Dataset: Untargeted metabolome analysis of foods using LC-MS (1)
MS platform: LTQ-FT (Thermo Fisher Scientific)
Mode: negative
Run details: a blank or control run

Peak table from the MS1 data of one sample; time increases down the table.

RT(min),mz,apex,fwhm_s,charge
105.15,749.429,2.2e3,25,-
105.18,700.650,6.4e4,12,1
105.18,335.862,2.8e4,14,1
105.18,698.654,2.1e4,12,-
105.18,552.724,1.6e4,12,1
105.18,624.729,1.4e4,12,-
105.18,843.104,1.3e4,19,-
105.18,486.785,1.2e4,12,-
105.18,262.858,1.0e4,17,-
105.18,479.711,9.4e3,19,1
105.18,658.639,8.6e3,17,-
105.18,326.830,8.6e3,13,-
105.18,628.704,8.1e3,17,-
105.18,990.517,7.9e3,14,1
105.18,472.760,7.5e3,11,-
105.18,690.518,7.4e3,18,-
105.18,618.691,7.4e3,11,-
105.18,562.076,7.3e3,25,-
105.18,613.795,6.9e3,14,-
105.18,1124.127,6.8e3,25,-
105.18,959.689,6.7e3,22,-
105.18,1127.649,6.4e3,17,-
105.18,847.074,6.3e3,19,2
105.18,352.799,6.3e3,17,-
105.18,839.172,5.5e3,19,-
105.18,610.571,5.4e3,25,-
105.18,218.868,4.9e3,25,-
105.18,478.799,4.8e3,14,-
105.18,552.418,4.6e3,14,-
105.18,424.940,4.1e3,25,-
105.18,512.709,4.0e3,25,-
105.18,1029.449,3.7e3,12,-
105.18,615.796,3.6e3,25,-
105.18,188.933,3.5e3,11,-
105.18,479.853,3.5e3,19,-
105.18,394.585,3.4e3,25,-
105.18,1210.375,3.4e3,8,-
105.18,810.505,3.3e3,8,-
105.18,290.799,3.2e3,17,-
105.18,460.351,3.2e3,17,-
105.18,336.850,3.1e3,14,-
105.18,436.729,2.9e3,17,-
105.18,480.815,2.7e3,17,-
105.18,328.827,2.7e3,14,-
105.18,502.198,2.6e3,25,-
105.18,368.293,2.5e3,19,-
105.18,517.348,2.5e3,22,-
105.18,1109.998,2.5e3,25,-
105.18,1062.449,2.5e3,8,-
105.18,496.714,2.5e3,30,-
105.18,774.618,2.5e3,17,-
105.18,559.889,2.5e3,17,-
105.18,931.428,2.4e3,13,-
105.18,656.643,2.4e3,17,-
105.18,634.714,2.4e3,14,-
105.18,764.621,2.4e3,17,-
105.18,690.503,2.2e3,21,-
105.18,1118.884,2.1e3,22,-
105.21,562.955,1.2e4,19,-
105.21,964.835,1.0e4,25,-
105.21,614.744,1.0e4,22,-
105.21,962.255,9.8e3,25,-
105.21,613.808,9.3e3,11,-
105.21,967.429,9.2e3,22,-
105.21,677.026,9.1e3,19,-
105.21,612.650,9.0e3,22,-
105.21,519.214,8.8e3,22,1
105.21,1120.626,8.0e3,17,-
105.21,560.325,7.9e3,22,-
105.21,516.977,7.2e3,25,-
105.21,675.755,7.0e3,22,-
105.21,563.837,5.9e3,19,-
105.21,846.078,5.4e3,19,-
105.21,518.466,5.3e3,22,-
105.21,613.695,4.9e3,25,-
105.21,483.724,4.3e3,17,-
105.21,559.454,4.3e3,17,-
105.21,845.085,4.2e3,22,2
105.21,394.596,4.2e3,13,-
105.21,841.133,4.1e3,17,-
105.21,613.825,4.1e3,27,-
105.21,520.717,4.1e3,19,-
105.21,483.074,4.0e3,25,-
105.21,460.359,3.9e3,19,-
105.21,1348.939,3.9e3,17,-
105.21,561.637,3.8e3,19,-
105.21,562.515,3.8e3,17,-
105.21,482.103,3.7e3,22,-
105.21,966.131,3.6e3,22,-
105.21,671.969,3.5e3,22,-
105.21,1354.016,3.4e3,17,-
105.21,518.093,3.3e3,19,-
105.21,564.722,3.3e3,17,-
105.21,690.556,3.3e3,17,-
105.21,671.646,3.1e3,26,-
105.21,519.589,3.0e3,25,2
105.21,615.712,2.8e3,32,-
105.21,789.204,2.8e3,22,-
105.21,745.546,2.8e3,17,-
105.21,449.944,2.7e3,20,-
